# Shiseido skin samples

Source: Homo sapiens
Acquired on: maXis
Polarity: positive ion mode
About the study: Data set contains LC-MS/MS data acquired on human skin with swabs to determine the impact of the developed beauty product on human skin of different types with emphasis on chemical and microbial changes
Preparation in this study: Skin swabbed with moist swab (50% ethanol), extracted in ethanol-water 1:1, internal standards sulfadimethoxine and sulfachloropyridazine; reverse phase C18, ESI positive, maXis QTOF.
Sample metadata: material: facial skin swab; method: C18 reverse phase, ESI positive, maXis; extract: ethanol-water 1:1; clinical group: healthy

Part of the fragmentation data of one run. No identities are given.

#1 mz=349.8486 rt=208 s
89.0604/59
133.0874/57
177.1141/20
189.0379/8
196.0891/6
207.0547/11
221.1396/11
240.1095/16
251.0860/6
265.1669/11
277.0927/8
283.1682/10
328.1254/6
349.8484/100

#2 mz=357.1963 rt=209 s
89.0645/42
133.0856/100
139.0488/32
152.0576/49
175.0910/25
177.1113/47
189.0403/29
196.0856/71
205.0901/38
219.0788/27
233.0591/30
261.1180/27
306.1562/30
321.1306/31

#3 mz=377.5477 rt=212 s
89.0600/56
124.0825/16
133.0870/100
146.0944/7
155.0970/13
177.1121/47
221.1382/10
233.0687/9
233.7870/7
251.0821/6
265.1690/8
277.0962/7
283.1713/19
321.1200/8

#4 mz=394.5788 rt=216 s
89.0604/62
102.0684/14
107.0743/7
133.0869/100
134.0912/11
166.0811/6
175.0979/6
177.1132/57
221.1410/16
239.1503/8
283.1765/27
309.1924/6
327.2027/10
349.1829/6

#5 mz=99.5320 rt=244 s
80.9927/33
99.5289/100

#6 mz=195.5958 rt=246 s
133.1051/24
134.0108/13
145.0224/20
146.0130/12
151.0968/10
158.9777/12
158.9969/20
176.9828/100
177.0125/23
178.9899/6
179.0945/11
184.0833/23

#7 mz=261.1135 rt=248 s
154.9488/63
159.0072/93
201.0070/95
211.8978/100
217.0665/51
224.9171/94

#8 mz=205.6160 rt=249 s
135.0831/15
143.0607/14
149.0101/12
157.0232/10
163.1510/14
173.1142/10
176.0959/15
185.0982/34
194.1071/100
195.0767/11
195.1122/16
201.0512/11
203.0889/17
203.1095/11

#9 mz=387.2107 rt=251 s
103.0772/100
133.0855/47
233.9064/85
235.1008/76
247.0844/58
249.0651/63
266.8467/52
308.9118/56
330.9446/59
353.1486/52
357.8739/73
368.1343/53
369.1807/63
370.8806/85

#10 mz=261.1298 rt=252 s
99.9865/14
163.0247/10
170.9605/2
203.0357/2
209.0721/7
232.7800/4
242.9825/8
251.9335/10
261.1320/100

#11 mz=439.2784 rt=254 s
89.0613/100
103.0749/100
133.0864/80
147.0981/78
151.0978/46
170.9914/52
177.1124/93
197.9582/64
224.1264/57
253.1478/63
275.1629/48
308.8653/49
367.2602/49
398.2109/49

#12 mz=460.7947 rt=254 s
89.0614/60
103.0755/100
104.0797/34
117.0900/26
124.0813/22
133.0867/89
147.0993/28
161.1186/34
177.1150/25
191.1265/23
253.1553/22
323.2071/20
448.1869/27
460.7878/43

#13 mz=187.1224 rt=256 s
170.9615/7
187.1208/100

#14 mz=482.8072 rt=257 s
89.0593/95
90.0620/23
103.0756/100
133.0856/100
147.1021/27
161.1149/26
177.1211/26
178.1155/24
189.0454/28
310.9211/25
409.3119/21
420.3567/20
481.2699/33
482.8038/41

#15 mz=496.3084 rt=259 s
89.0598/26
103.0758/100
117.0963/26
129.0936/21
133.0912/38
147.0995/29
171.0587/21
177.1113/22
359.8686/18
369.8841/21
416.1735/23
416.9750/25
419.2307/22
484.9096/21

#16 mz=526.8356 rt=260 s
89.0612/58
102.0689/21
103.0746/100
117.0902/36
133.0846/97
134.0896/22
147.1007/34
177.1123/88
290.1696/26
384.1828/21
435.4802/24
442.9201/20
460.9997/21
501.6568/22

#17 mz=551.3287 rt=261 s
103.0766/51
111.0751/22
117.0877/62
133.0858/100
160.0556/23
177.1112/47
178.1149/24
191.1276/23
209.0344/21
235.1517/22
279.1795/24
413.8500/27
527.9933/23
548.8297/24

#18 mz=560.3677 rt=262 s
103.0770/44
117.0894/39
129.0875/39
133.0865/42
147.0985/53
161.1146/38
173.1093/32
177.1122/100
223.1634/30
247.1146/29
341.2147/28
355.7227/40
558.3264/32
558.8263/57

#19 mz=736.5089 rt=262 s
103.0764/10
133.0872/6
199.1217/5
223.1617/5
233.1522/5
237.1368/4
307.1552/4
352.2563/4
462.1312/4
470.2380/4
675.5385/6
683.7247/4
717.2075/5
736.5061/100

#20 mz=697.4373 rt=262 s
131.0837/5
243.0721/5
311.0508/3
328.1322/3
384.3126/4
395.2044/4
400.3871/3
426.4283/4
541.1332/4
597.0001/5
680.8613/4
693.4887/4
694.4430/4
697.4326/100

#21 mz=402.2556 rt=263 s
103.0750/83
117.0914/48
131.0662/26
133.0862/100
147.1022/54
152.0938/22
161.1249/26
180.0997/40
191.1292/26
225.1333/21
241.1237/26
277.0989/36
278.9377/23
293.1340/22

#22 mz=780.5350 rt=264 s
103.0769/12
117.0930/4
133.1037/4
191.1263/9
218.0973/4
257.1764/4
327.2019/4
437.1180/4
456.8351/4
601.8251/5
615.5755/4
623.0062/4
710.1801/4
780.5316/100

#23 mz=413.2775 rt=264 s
80.0556/24
103.0746/30
117.0892/56
118.0969/22
133.0846/71
147.1039/100
158.0922/19
177.1156/45
180.1055/20
205.1422/34
217.1087/23
221.1487/32
243.1344/23
383.7396/19

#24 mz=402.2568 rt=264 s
80.0546/52
103.0752/100
117.1011/38
133.0906/33
147.1147/66
161.1236/31
189.0357/33
195.1151/31
225.0691/32
235.1524/39
253.0765/36
262.1612/26
359.1029/28
391.2237/33

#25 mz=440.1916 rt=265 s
103.0742/24
133.0861/21
170.9974/10
186.9937/20
189.1635/10
191.1324/11
209.1359/10
232.9975/24
235.1696/10
311.0280/11
367.0198/12
431.1830/17
432.1801/11
440.1878/100

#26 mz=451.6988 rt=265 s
205.0068/6
214.9848/7
232.9992/7
275.0081/6
349.0076/8
367.0168/9
409.0322/6
431.1848/23
431.6852/9
440.1894/100
440.6926/54
441.1887/12
448.7638/6
449.2684/7

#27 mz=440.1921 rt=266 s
104.0782/19
117.0918/14
159.1067/14
186.9950/18
205.0033/30
232.9957/19
308.1163/15
317.2134/16
367.0160/20
401.7235/14
407.3339/23
409.0272/21
431.1821/41
440.1875/100

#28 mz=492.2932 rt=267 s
87.0476/4
89.0599/4
103.0752/15
117.0922/10
147.1023/9
177.1119/7
191.1260/5
199.0958/5
217.1246/5
221.1376/3
489.2805/6
489.7858/6
490.3158/9
492.2918/100

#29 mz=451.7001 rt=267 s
103.0788/34
104.0828/53
136.0803/38
149.1328/41
177.1104/34
214.9946/36
236.1731/41
293.0074/40
367.0155/74
391.0117/34
440.1859/86
440.6870/100
441.1966/73
449.7796/63

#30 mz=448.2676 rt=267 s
89.0630/11
103.0758/22
133.0804/10
147.1005/13
158.0930/11
161.1138/10
173.1136/9
177.1122/14
312.1863/10
431.6854/10
432.8254/9
433.2648/9
445.2542/12
448.2698/100

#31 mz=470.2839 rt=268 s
103.0749/26
117.0924/10
131.1152/9
133.0897/17
147.1054/27
161.1177/12
177.1154/9
188.1108/9
191.1258/18
236.8903/9
257.1387/8
467.7689/15
468.2841/14
470.2792/100

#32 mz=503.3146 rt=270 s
103.0752/100
117.0900/34
131.1079/24
133.0853/26
147.1017/44
156.1095/21
177.1145/33
180.1030/17
187.1134/19
191.1246/26
199.0939/37
255.8759/17
277.9026/19
407.8539/18

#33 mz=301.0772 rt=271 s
137.0874/16
221.9251/22
224.9014/19
237.0349/20
254.9550/8
258.1348/16
265.2347/13
279.1268/16
283.1693/20
283.2031/16
289.1481/20
289.9005/30
299.1678/22
301.0798/100

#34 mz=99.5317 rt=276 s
79.0175/20
88.0222/100
89.0179/26
89.0968/7
97.0268/24

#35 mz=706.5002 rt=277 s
103.0756/12
117.0937/11
147.1027/7
191.1295/5
223.1480/5
355.2306/5
403.1824/4
478.8125/4
513.9920/5
574.4059/5
617.9507/4
619.2980/6
703.9058/5
706.4948/100

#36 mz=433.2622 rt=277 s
85.0647/6
103.0752/32
117.0912/26
133.0875/7
147.1017/10
158.0914/4
161.1224/5
180.1083/4
202.1189/7
231.1346/5
430.7467/10
430.7906/6
431.2816/6
433.2585/100

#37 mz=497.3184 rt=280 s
89.0583/32
103.0758/100
117.0926/79
131.1071/17
133.0849/39
147.1023/49
161.1183/45
165.1039/15
177.1106/20
191.1266/17
202.1209/16
205.1462/19
231.1423/20
235.1509/22

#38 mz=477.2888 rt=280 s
89.0611/3
103.0754/19
117.0921/11
147.1021/16
177.1126/3
199.0933/3
205.1444/4
209.1243/3
253.1521/3
269.1649/3
474.2854/7
474.7825/5
475.3086/6
477.2852/100

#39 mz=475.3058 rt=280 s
89.0607/24
101.0612/17
103.0757/100
104.0772/22
117.0914/55
133.0875/82
147.0988/34
177.1111/36
191.1263/21
199.0910/19
235.1600/18
276.1712/14
447.2540/16
475.3061/27

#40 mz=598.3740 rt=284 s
103.0766/100
104.0763/23
117.0908/36
133.0876/51
147.1024/75
161.1153/41
177.1136/67
191.1262/24
195.1101/36
261.1555/27
267.1736/28
474.0878/21
596.3421/21
596.8207/23

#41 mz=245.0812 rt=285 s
137.1318/82
227.1325/56
228.1022/99
228.1896/100

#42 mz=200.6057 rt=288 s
109.0981/44
154.1262/75
164.9758/39
178.9808/69
192.9620/100
199.0551/46

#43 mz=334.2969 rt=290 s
103.0823/38
107.0856/55
137.0640/41
175.1445/26
215.9008/43
224.8922/37
275.1344/47
279.9615/38
280.2622/34
291.0871/25
308.8535/47
313.9013/39
332.2748/27
334.3006/100

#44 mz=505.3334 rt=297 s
103.0738/12
117.0911/27
133.0928/14
147.1008/36
159.1067/12
177.1095/24
179.0968/16
369.2034/14
387.2124/12
391.9650/14
400.3873/13
498.4907/20
503.7817/22
505.3351/100

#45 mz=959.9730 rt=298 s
209.1117/17
237.1486/18
424.9846/22
512.9161/14
632.7552/15
656.9771/14
764.0257/25
796.6401/25
808.4666/22
921.0485/23
950.9823/17
953.8162/14
957.0247/14
959.9738/100

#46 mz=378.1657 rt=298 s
131.0907/35
184.1362/20
185.0522/20
219.1547/26
282.0253/22
300.9008/24
310.9359/23
318.0842/26
353.9868/21
359.8770/22
360.1573/30
360.8725/53
366.1739/24
378.1708/100

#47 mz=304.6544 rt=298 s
110.9744/23
137.0603/26
182.0322/27
188.9046/21
219.0117/27
231.0134/20
245.9002/38
256.1608/22
262.0064/28
268.2675/27
268.2911/35
286.2701/100
291.1142/22
291.9074/36

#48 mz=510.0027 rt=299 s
177.1232/18
210.1009/21
271.9057/24
298.9102/21
304.6934/25
308.9191/19
395.4859/19
463.8253/23
480.9918/19
489.4767/21
498.5086/19
507.3515/27
507.4999/100
508.0027/37

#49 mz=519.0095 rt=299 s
120.0568/36
133.0825/49
199.0929/34
261.1027/35
302.8696/38
404.4798/32
417.8223/32
445.2059/41
497.2176/48
498.4816/80
507.4993/100
507.9948/50
508.5017/52
516.4987/39

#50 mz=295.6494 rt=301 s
212.9116/82
224.8893/21
230.0670/79
230.8803/92
248.9478/83
252.9481/57
258.8782/70
269.9298/76
276.9249/51
277.2175/36
277.9681/14
284.1394/98
286.9185/100
288.7578/74

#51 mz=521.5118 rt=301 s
89.0610/49
103.0763/100
117.0919/22
133.0873/46
147.1019/23
151.0885/18
177.1131/52
233.1438/19
235.1526/29
253.1562/26
268.1579/21
312.8479/22
497.2951/18
507.5030/46

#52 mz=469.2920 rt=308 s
89.0599/4
103.0758/18
117.0917/11
131.1059/7
133.0871/8
147.1037/11
175.1335/4
187.1133/5
209.1313/4
461.2826/4
466.2722/9
466.7870/12
467.2891/4
469.2851/100

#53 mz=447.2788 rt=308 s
89.0613/7
101.0619/6
103.0750/14
104.0788/4
117.0921/10
147.1100/4
206.1452/4
231.1467/4
336.8204/4
353.2210/4
444.2623/4
444.7701/10
445.2793/6
447.2760/100

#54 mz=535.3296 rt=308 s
87.0827/4
103.0755/7
117.0888/3
131.1058/3
133.0854/5
147.1026/8
161.1197/4
532.3275/4
532.8377/5
533.2231/8
533.2945/6
533.3542/13
533.8217/4
535.3266/100

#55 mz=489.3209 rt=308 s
87.0791/22
101.0593/20
103.0766/52
117.0903/100
131.1075/19
131.1191/20
133.0863/65
147.1025/47
161.1179/15
177.1143/26
191.1297/22
209.1258/17
399.2325/16
403.1391/18

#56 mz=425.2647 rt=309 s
89.0622/10
117.0922/6
131.1066/13
260.1606/6
265.0969/8
285.1671/7
285.3560/6
344.2116/6
362.8580/6
368.9430/7
422.7530/12
423.2133/6
423.2596/14
425.2650/100

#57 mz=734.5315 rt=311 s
101.0616/5
117.0921/7
131.0729/4
147.1038/11
148.9965/5
163.0944/5
236.1547/5
243.1049/4
272.8998/4
318.3040/7
458.8159/4
515.9605/6
717.5135/5
734.5263/100

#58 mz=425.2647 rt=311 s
97.1049/13
103.0751/15
158.0930/13
201.1287/13
207.0554/12
261.1091/12
271.2335/13
284.0822/12
315.3107/17
318.8526/14
347.8969/15
367.8573/14
369.8621/12
425.2671/100

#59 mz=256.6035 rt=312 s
107.0855/17
132.9524/17
135.0794/42
159.0516/14
169.0537/38
203.0185/23
221.1261/15
236.0866/68
239.1495/22
240.1660/16
245.0921/61
251.0561/24
254.1036/100
254.9505/21

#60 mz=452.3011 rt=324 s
81.0288/11
103.0766/77
117.0899/100
131.1088/18
133.0869/45
161.1174/34
175.0928/13
191.1293/17
205.1411/15
223.1435/11
271.1609/11
337.1062/14
409.0517/11
431.2573/12
